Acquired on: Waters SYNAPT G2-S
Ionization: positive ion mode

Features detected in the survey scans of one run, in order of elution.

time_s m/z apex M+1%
483 240.087 6.6e2 -
484 304.150 1.0e3 -
484 355.073 5.7e2 -
486 165.054 2.3e3 11
486 342.117 1.7e3 -
486 376.122 1.1e3 -
486 330.082 1.0e3 -
486 137.059 8.7e2 -
486 397.051 7.9e2 -
486 292.130 7.0e2 -
486 233.115 6.2e2 -
486 136.039 4.2e2 -
486 458.471 4.2e2 -
487 144.065 2.1e3 -
487 162.076 1.6e3 -
487 154.050 8.7e2 -
487 166.086 8.5e2 -
487 156.065 7.3e2 -
487 242.102 5.4e2 -
487 758.220 4.7e2 -
487 168.065 4.2e2 -
488 320.169 9.0e2 -
488 749.276 8.7e2 39
488 313.113 8.6e2 -
488 623.121 7.6e2 26
488 813.375 7.6e2 -
488 170.081 5.7e2 -
488 144.101 4.9e2 -
488 810.373 4.2e2 -
489 330.118 1.4e3 -
489 457.109 7.4e2 -
489 244.165 7.2e2 -
489 232.140 6.4e2 -
489 315.084 5.9e2 -
489 475.178 4.2e2 -
489 298.102 4.1e2 -
490 292.102 1.5e3 19
490 370.134 7.6e2 -
490 112.075 7.4e2 -
490 205.052 7.1e2 -
490 310.139 4.7e2 -
491 329.046 2.1e3 -
491 375.052 1.9e3 13
491 141.018 1.5e3 -
491 136.062 1.2e3 -
491 129.018 5.4e2 -
491 234.096 5.4e2 -
491 219.097 5.2e2 -
491 353.071 4.9e2 -
491 222.077 4.4e2 -
492 252.072 2.3e3 -
492 291.130 6.7e2 -
492 584.265 5.6e2 49
492 200.932 4.5e2 -
493 315.129 1.3e3 -
493 232.117 1.3e3 -
493 329.145 1.1e3 -
493 130.050 6.8e2 -
493 494.149 6.4e2 -
493 275.069 5.1e2 -
493 258.915 4.9e2 -
493 260.112 4.5e2 -
494 227.066 8.6e2 -
494 474.169 5.8e2 -
494 443.128 5.4e2 -
494 187.071 4.5e2 -
494 638.301 4.3e2 -
495 709.247 8.3e2 -
495 724.330 4.5e2 -
495 388.171 4.3e2 -
495 481.142 4.2e2 -
495 475.169 4.2e2 -
496 212.055 2.1e3 -
496 338.143 1.8e3 23
496 246.096 8.0e2 -
496 334.337 7.5e2 -
496 138.055 6.7e2 -
496 251.105 4.3e2 -
497 236.149 1.9e3 -
497 453.233 1.3e3 -
497 280.101 1.3e3 -
497 324.128 1.0e3 -
497 204.086 8.7e2 -
497 472.190 8.0e2 -
497 279.133 6.8e2 -
497 489.167 6.7e2 -
497 268.128 5.9e2 -
497 339.153 5.6e2 -
497 288.118 5.0e2 -
498 286.139 1.1e3 -
498 545.131 8.2e2 -
498 215.139 7.9e2 -
499 226.070 1.4e3 -
499 396.211 7.5e2 -
499 368.180 5.1e2 -
499 355.184 4.9e2 -
499 421.143 4.6e2 -
499 638.296 4.4e2 -
500 243.097 8.5e2 -
500 212.091 7.3e2 -
500 270.063 6.6e2 -
500 213.015 5.3e2 -
500 527.198 4.7e2 37
502 177.033 8.9e2 -
502 299.054 8.1e2 -
502 237.158 7.9e2 -
502 187.144 7.5e2 -
502 802.220 6.0e2 -
502 227.139 4.4e2 -
503 228.097 1.1e3 -
503 342.140 9.5e2 -
503 279.154 7.1e2 -
503 184.108 7.0e2 -
503 156.066 6.3e2 -
503 320.152 5.7e2 -
503 202.071 5.0e2 -
503 724.341 4.8e2 -
503 322.148 4.8e2 -
503 298.102 4.7e2 -
504 514.080 1.0e3 -
504 515.141 9.2e2 -
504 275.134 8.8e2 -
504 365.155 6.3e2 -
504 543.239 5.8e2 -
504 263.160 5.5e2 -
504 246.181 4.1e2 -
505 379.181 7.7e2 -
505 184.097 6.9e2 -
505 625.292 6.0e2 40
505 255.100 5.9e2 -
505 258.109 5.7e2 -
505 202.107 5.5e2 -
505 253.154 5.2e2 -
505 148.061 4.5e2 -
505 238.155 4.5e2 -
506 504.191 1.2e3 25
506 217.081 1.1e3 -
506 496.128 9.8e2 -
506 244.092 6.8e2 -
506 235.093 6.8e2 -
506 739.259 6.1e2 -
506 354.139 6.1e2 -
506 290.096 4.8e2 -
506 352.164 4.4e2 -
506 307.102 4.2e2 -
507 127.039 1.6e3 12
507 505.175 1.1e3 29
507 130.086 8.2e2 -
507 254.149 7.9e2 -
507 766.268 6.6e2 -
507 262.103 6.5e2 -
507 847.293 5.7e2 35
507 372.150 5.0e2 -
507 759.221 4.8e2 -
508 309.165 1.9e3 19
508 133.097 1.4e3 -
508 348.070 9.3e2 17
508 347.156 7.9e2 -
508 158.092 6.5e2 -
508 289.149 5.9e2 -
508 173.055 5.2e2 -
508 523.204 5.0e2 -
508 198.087 5.0e2 -
508 228.170 5.0e2 -
508 847.279 4.8e2 -
509 544.133 1.6e3 -
509 291.154 1.4e3 -
509 278.086 1.2e3 -
509 254.151 1.1e3 -
509 115.086 1.0e3 -
509 260.076 6.7e2 -
509 745.199 4.4e2 -
509 610.280 4.1e2 31
509 375.222 4.1e2 -
510 231.097 1.9e3 13
510 278.123 1.7e3 -
510 677.188 1.4e3 -
510 254.077 1.1e3 -
510 173.021 8.4e2 -
510 289.092 8.3e2 -
510 260.087 8.1e2 -
510 114.066 7.8e2 -
510 156.077 6.2e2 -
510 284.081 4.9e2 -
510 684.198 4.7e2 -
510 242.075 4.5e2 -
511 253.093 1.2e3 -
511 256.093 7.2e2 -
511 321.081 6.7e2 -
511 568.149 6.3e2 -
511 480.132 5.4e2 -
513 637.195 6.5e2 -
513 139.002 4.6e2 -
513 228.070 4.4e2 -
514 752.188 9.6e2 25
514 795.002 7.4e2 -
514 460.983 5.8e2 -
514 680.007 5.6e2 -
514 738.504 4.4e2 -
515 672.594 1.1e3 39
515 230.995 6.8e2 -
515 846.083 5.6e2 -
515 365.010 5.3e2 -
515 593.500 4.5e2 57
515 826.983 4.1e2 -
516 133.028 2.1e3 -
516 535.504 1.9e3 56
516 650.498 1.8e3 60
516 765.490 1.7e3 74
516 374.128 1.3e3 13
516 480.005 9.4e2 -
516 730.092 8.9e2 52
516 787.588 8.1e2 63
516 615.096 7.9e2 -
516 575.972 6.5e2 -
516 616.099 5.1e2 -
516 845.081 4.5e2 -
516 479.004 4.4e2 -
516 690.972 4.4e2 -
518 845.093 4.1e2 -
519 190.047 4.7e2 -
519 284.333 4.4e2 -
520 299.148 5.8e2 -
520 195.025 4.9e2 -
521 151.983 1.7e3 -
522 122.026 6.2e2 -
522 375.222 5.0e2 -
523 396.148 5.1e2 -
524 363.165 6.6e2 -
525 291.154 2.1e3 -
525 335.073 2.1e3 14
525 261.036 8.5e2 -
525 273.145 4.5e2 -
528 203.066 1.9e3 8
528 221.076 1.4e3 -
528 186.039 4.8e2 -
529 130.050 1.7e3 -
529 175.071 6.6e2 -
529 106.050 6.4e2 -
530 262.140 4.6e2 -
530 184.060 4.4e2 -
530 365.104 4.3e2 -
531 120.011 9.2e2 -
531 545.113 7.1e2 -
531 408.051 5.8e2 -
531 209.059 5.0e2 -
531 259.140 4.7e2 -
531 810.370 4.4e2 59
531 333.165 4.1e2 -
532 364.062 1.7e3 17
532 260.087 1.1e3 -
532 279.154 9.6e2 -
532 248.087 8.1e2 -
532 277.139 5.9e2 -
532 426.059 5.0e2 -
532 284.086 4.4e2 -
532 225.087 4.3e2 -
532 133.061 4.3e2 -
534 259.129 1.3e3 -
534 337.171 8.5e2 28
534 426.064 6.6e2 -
535 332.144 1.1e3 -
535 511.115 6.4e2 -
535 328.125 6.1e2 -
535 204.085 5.6e2 -
535 243.043 4.5e2 -
536 279.685 2.1e3 37
536 255.133 1.2e3 -
536 443.166 4.4e2 39
537 287.134 1.7e3 -
537 112.051 1.7e3 -
537 449.196 4.2e2 -
537 242.076 4.1e2 -
538 347.156 2.0e3 12
538 247.105 6.1e2 -
538 283.128 5.0e2 -
539 262.103 2.0e3 -
539 279.686 1.7e3 46
539 239.138 1.5e3 17
539 180.102 1.2e3 -
539 541.172 5.5e2 30
539 223.092 5.3e2 -
539 211.071 4.6e2 -
539 270.066 4.5e2 -
539 195.086 4.4e2 -
539 638.307 4.1e2 -
539 557.144 4.1e2 -
540 319.124 1.1e3 -
540 248.112 8.8e2 -
540 136.062 6.3e2 -
540 287.966 5.1e2 -
540 399.162 5.0e2 -
540 303.062 4.8e2 -
540 230.077 4.4e2 -
541 298.096 1.2e3 18
542 489.112 8.1e2 -
542 270.063 7.3e2 -
542 439.155 5.3e2 -
542 405.161 5.0e2 -
542 773.338 4.8e2 -
542 303.066 4.5e2 -
542 684.201 4.5e2 -
542 450.121 4.5e2 -
542 320.163 4.4e2 -
542 457.164 4.3e2 -
542 458.129 4.2e2 -
543 138.054 1.2e3 -
543 246.007 6.0e2 -
544 268.165 1.1e3 27
544 280.964 8.7e2 -
544 292.112 4.8e2 -
545 182.081 2.2e3 -
545 358.112 1.7e3 -
545 137.046 1.7e3 -
545 289.051 7.7e2 -
546 540.166 1.0e3 -
546 273.118 6.2e2 -
546 124.039 5.6e2 -
547 142.050 1.5e3 -
547 160.060 8.3e2 -
547 263.098 5.2e2 -
549 152.056 2.2e3 -
549 284.331 1.0e3 -
549 749.278 5.9e2 -
549 361.207 5.5e2 -
549 483.118 4.8e2 -
550 189.087 7.2e2 -
550 385.145 6.3e2 -
550 170.081 5.4e2 -
550 121.028 4.8e2 -
550 237.151 4.1e2 -
551 290.087 2.3e3 20
551 308.097 1.8e3 -
551 688.167 9.6e2 -
551 304.161 7.7e2 -
551 470.149 6.7e2 -
551 197.043 5.7e2 -
551 167.034 4.7e2 -
551 284.025 4.6e2 -
551 759.216 4.3e2 -
552 249.144 1.6e3 -
552 307.059 1.5e3 -
552 672.193 1.1e3 23
552 214.016 9.9e2 -
552 271.038 9.8e2 -
552 267.134 6.5e2 -
552 140.016 5.2e2 -
552 272.077 4.7e2 -
553 819.286 1.2e3 40
553 321.129 8.8e2 -
553 204.032 7.9e2 -
553 204.086 7.6e2 -
553 277.138 7.1e2 -
553 232.027 6.8e2 -
553 261.053 6.1e2 -
553 213.124 5.3e2 -
553 310.138 4.7e2 -
553 820.281 4.1e2 -
554 264.053 1.1e3 -
554 200.037 7.4e2 -
554 275.159 6.3e2 -
554 259.128 6.0e2 -
554 290.145 4.5e2 -
555 128.034 1.8e3 -
555 348.139 1.2e3 -
555 146.045 1.2e3 -
555 249.083 8.0e2 -
555 210.112 7.0e2 -
555 218.048 5.5e2 -
555 100.039 5.2e2 -
555 698.258 4.8e2 -
556 156.065 8.1e2 -
556 495.097 7.2e2 -
556 684.204 4.4e2 -
557 238.038 1.4e3 -
557 349.134 1.1e3 -
557 202.018 5.6e2 -
558 296.096 1.1e3 -
558 148.060 5.4e2 -
558 398.067 4.2e2 -
559 189.134 5.5e2 -
561 454.154 1.3e3 20
561 472.165 1.0e3 34
561 278.087 5.3e2 -
561 283.137 5.0e2 -
561 598.182 5.0e2 -
561 292.102 4.4e2 -
562 206.044 9.9e2 -
562 335.155 7.7e2 -
562 638.299 5.5e2 -
562 758.219 4.6e2 -
563 616.254 6.2e2 49
563 442.191 5.4e2 38
564 126.055 1.8e3 -
564 313.138 9.3e2 -
564 210.112 7.4e2 -
564 292.157 4.4e2 -
564 424.180 4.2e2 -
565 349.134 1.5e3 -
565 199.107 1.1e3 -
